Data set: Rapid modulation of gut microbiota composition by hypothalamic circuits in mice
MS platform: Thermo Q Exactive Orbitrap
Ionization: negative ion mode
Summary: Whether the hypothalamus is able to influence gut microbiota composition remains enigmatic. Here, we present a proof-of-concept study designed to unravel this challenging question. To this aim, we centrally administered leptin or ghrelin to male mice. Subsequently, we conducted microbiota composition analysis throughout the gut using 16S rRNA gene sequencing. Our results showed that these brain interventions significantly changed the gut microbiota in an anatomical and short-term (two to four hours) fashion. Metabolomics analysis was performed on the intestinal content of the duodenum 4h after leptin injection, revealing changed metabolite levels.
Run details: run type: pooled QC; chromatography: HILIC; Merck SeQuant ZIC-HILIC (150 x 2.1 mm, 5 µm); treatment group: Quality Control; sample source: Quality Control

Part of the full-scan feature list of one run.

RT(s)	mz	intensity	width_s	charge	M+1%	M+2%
1879	112.983	7.0e4	94	-	-	-
1879	172.099	2.7e4	126	-	-	-
1879	133.997	2.6e4	26	-	-	-
1879	331.919	2.0e4	29	-	-	-
1882	194.083	3.2e4	49	-	-	-
1882	183.013	2.7e4	19	-	-	-
1882	62.993	1.9e4	19	-	-	-
1885	201.125	2.4e4	64	-	-	-
1885	164.840	2.2e4	26	-	-	-
1885	132.990	2.2e4	42	-	-	-
1885	113.019	1.9e4	42	-	-	-
1885	132.986	1.8e4	23	-	-	-
1892	197.044	2.8e4	93	-	-	-
1892	363.835	1.8e4	16	-	-	-
1892	97.005	1.6e4	26	-	-	-
1895	185.867	3.7e4	49	-	-	-
1895	145.016	3.4e4	62	-	-	-
1895	122.977	3.0e4	52	-	-	-
1895	201.802	2.5e4	35	-	-	-
1898	213.912	2.7e4	87	-	-	-
1898	134.051	1.9e4	29	-	-	-
1901	211.036	2.3e4	23	-	-	-
1901	80.977	2.0e4	23	-	-	-
1905	149.989	4.5e4	58	-	-	-
1905	121.953	3.2e4	75	-	-	-
1905	229.938	3.0e4	49	-	-	-
1905	169.088	2.7e4	39	-	-	-
1905	90.010	2.3e4	16	-	-	-
1905	187.109	2.3e4	26	-	-	-
1905	156.032	2.2e4	16	-	-	-
1905	126.982	2.2e4	29	-	-	-
1905	115.041	1.8e4	13	-	-	-
1908	101.982	2.7e4	113	-	-	-
1908	514.283	2.6e4	16	-	-	-
1908	208.986	2.2e4	65	-	-	-
1908	74.940	2.2e4	39	-	-	-
1908	164.892	2.1e4	68	-	-	-
1908	84.029	1.8e4	26	-	-	-
1911	183.005	1.5e5	129	-	-	-
1911	99.010	3.3e4	55	-	-	-
1911	177.914	2.8e4	45	-	-	-
1914	128.996	3.1e4	55	-	-	-
1914	251.839	2.1e4	26	-	-	-
1914	382.131	2.1e4	42	-	-	-
1918	82.972	4.7e5	29	-	-	-
1918	91.028	1.4e5	36	-	-	-
1918	195.031	3.9e4	59	-	-	-
1918	313.098	3.4e4	62	-	-	-
1918	112.992	3.2e4	20	-	-	-
1918	150.032	2.8e4	78	-	-	-
1918	222.903	2.8e4	42	-	-	-
1918	133.993	2.7e4	49	-	-	-
1918	186.043	2.6e4	29	-	-	-
1918	142.016	2.6e4	46	-	-	-
1918	172.099	2.5e4	26	-	-	-
1918	267.021	2.0e4	23	-	-	-
1921	66.010	4.4e5	39	-	-	-
1921	90.982	1.6e5	46	-	-	-
1921	134.896	1.4e5	133	-	-	-
1921	146.961	5.3e4	39	-	-	-
1921	197.044	3.7e4	49	-	-	-
1921	182.971	3.5e4	36	-	-	-
1921	191.108	3.1e4	49	-	-	-
1921	216.881	2.6e4	23	-	-	-
1921	183.019	2.6e4	36	-	-	-
1921	127.078	2.1e4	23	-	-	-
1924	201.125	3.2e4	20	-	-	-
1924	350.126	2.5e4	29	-	-	-
1924	68.014	2.4e4	36	-	-	-
1924	213.938	2.0e4	29	-	-	-
1924	163.841	2.0e4	26	-	-	-
1924	226.065	2.0e4	26	-	-	-
1927	137.000	8.4e4	55	-	-	-
1927	177.042	3.4e4	162	-	-	-
1927	199.038	2.7e4	52	-	-	-
1927	239.093	2.6e4	33	-	-	-
1927	204.933	2.4e4	33	-	-	-
1931	146.973	5.8e4	23	-	-	-
1931	91.016	3.9e4	39	-	-	-
1931	221.083	2.7e4	33	-	-	-
1934	169.063	2.2e4	55	-	-	-
1934	167.011	1.9e4	23	-	-	-
1937	91.027	1.8e5	26	-	-	-
1937	183.056	7.5e4	23	-	-	-
1937	164.011	2.8e4	46	-	-	-
1937	151.041	2.7e4	36	-	-	-
1937	164.840	1.9e4	29	-	-	-
1940	140.987	6.6e4	20	-	-	-
1940	241.145	3.9e4	52	-	-	-
1944	181.901	3.4e4	65	-	-	-
1944	168.031	2.9e4	55	-	-	-
1944	162.844	2.6e4	68	-	-	-
1944	224.042	2.1e4	52	-	-	-
1947	82.972	5.0e5	23	-	-	-
1947	145.925	3.4e4	39	-	-	-
1947	195.977	3.3e4	71	-	-	-
1947	298.157	3.0e4	39	-	-	-
1947	182.970	2.4e4	29	-	-	-
1947	141.869	2.4e4	45	-	-	-
1950	190.027	2.2e4	36	-	-	-
1953	211.036	3.7e4	23	-	-	-
1960	61.986	9.3e4	19	-	-	-
1963	165.057	2.3e4	26	-	-	-
1966	66.010	3.9e5	16	-	-	-
1966	329.923	2.5e4	36	-	-	-
